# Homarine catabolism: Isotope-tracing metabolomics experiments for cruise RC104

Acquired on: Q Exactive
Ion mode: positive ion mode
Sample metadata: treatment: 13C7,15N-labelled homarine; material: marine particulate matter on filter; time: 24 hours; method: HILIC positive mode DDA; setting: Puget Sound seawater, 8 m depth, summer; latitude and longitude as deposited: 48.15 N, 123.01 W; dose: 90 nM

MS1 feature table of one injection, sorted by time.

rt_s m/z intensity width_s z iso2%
839 305.9401 1.0e4 66 - -
839 320.9107 9.9e3 78 - -
839 361.8931 9.4e3 56 - -
839 378.9048 9.2e3 87 - -
839 149.0134 6.9e3 128 - -
841 101.9846 2.4e4 123 - -
841 124.0040 1.4e4 116 - -
841 106.9719 1.2e4 98 - -
841 252.8709 1.0e4 99 - -
841 236.8934 7.8e3 87 - -
841 221.0233 7.3e3 92 - -
841 286.8910 5.8e3 18 - -
842 165.0702 3.2e4 203 - -
842 434.8122 1.1e4 34 - -
842 223.0364 7.3e3 44 - -
844 100.0247 2.3e4 133 - -
844 234.9176 1.3e4 67 - -
844 122.9699 1.3e4 111 - -
844 253.9647 9.7e3 91 - -
844 384.4026 8.8e3 203 - -
844 422.8944 7.5e3 59 - -
844 284.9268 6.7e3 28 - -
844 88.0888 6.2e3 31 - -
844 112.0873 6.0e3 66 - -
845 268.8932 4.9e4 93 - -
845 143.0108 4.8e4 203 - -
845 218.8954 3.7e4 103 - -
845 256.9756 2.4e4 111 - -
845 263.9102 1.7e4 108 - -
845 305.9356 1.3e4 21 - -
845 405.8831 1.3e4 92 - -
845 161.9988 1.2e4 103 - -
845 188.9415 1.0e4 99 - -
845 327.9436 9.5e3 99 - -
845 324.2167 8.5e3 133 - -
845 342.8615 5.8e3 16 - -
847 239.9640 2.7e4 109 - -
847 199.0060 1.8e4 111 - -
847 292.9080 1.2e4 69 - -
847 159.0077 1.0e4 93 - -
847 167.0469 9.9e3 107 - -
848 168.9460 2.5e4 86 - -
848 173.9924 1.1e4 111 - -
848 244.9344 7.6e3 82 - -
849 281.9207 1.3e4 92 - -
849 276.8858 9.8e3 95 - -
849 160.9013 6.8e3 41 - -
849 203.9706 6.5e3 14 - -
849 243.0263 5.9e3 40 - -
849 95.0189 5.9e3 27 - -
849 166.9219 5.9e3 41 - -
851 303.9027 3.8e4 108 - -
851 231.9828 1.1e4 109 - -
851 300.9044 8.2e3 102 - -
851 303.9285 6.7e3 45 - -
851 381.8680 6.6e3 39 - -
851 290.0342 6.3e3 10 - -
851 207.9141 5.9e3 55 - -
852 98.9951 2.3e4 179 - -
852 247.9604 2.3e4 108 - -
852 247.9065 1.2e4 52 - -
852 184.9199 7.1e3 78 - -
854 261.9460 4.1e4 92 - -
854 179.0103 2.1e4 81 - -
854 277.9236 1.7e4 96 - -
854 284.9878 1.5e4 111 - -
854 125.0708 9.6e3 11 - -
854 412.8301 7.8e3 83 - -
854 174.1237 5.8e3 40 - -
855 344.9552 2.3e4 108 - -
855 245.9273 1.9e4 83 - -
855 284.8672 1.5e4 97 - -
855 106.0529 1.3e4 46 - -
855 180.9396 1.1e4 88 - -
855 225.0158 9.6e3 24 - -
855 261.0369 8.3e3 32 - -
855 99.9878 7.8e3 126 - -
857 187.9448 1.1e4 78 - -
857 318.8426 9.8e3 62 - -
857 273.1265 8.7e3 157 - -
857 387.8849 8.0e3 73 - -
857 215.9735 7.4e3 42 - -
857 269.9422 7.3e3 41 - -
857 368.8663 6.6e3 9 - -
858 278.0634 1.5e4 27 - -
858 127.0390 9.6e3 30 - -
858 186.0163 8.3e3 28 - -
858 684.2550 6.4e3 20 - -
859 114.9681 6.1e3 16 - -
859 155.0872 6.0e3 20 - -
861 180.9896 1.2e4 32 - -
861 150.0267 7.1e3 176 - -
861 148.9435 6.9e3 11 - -
861 165.0121 6.7e3 44 - -
862 283.0188 2.0e4 21 - -
862 340.0807 1.7e4 17 - -
862 340.0102 8.1e3 18 - -
862 88.0878 6.8e3 54 - -
864 82.0143 2.2e4 203 - -
864 305.0006 9.1e3 21 - -
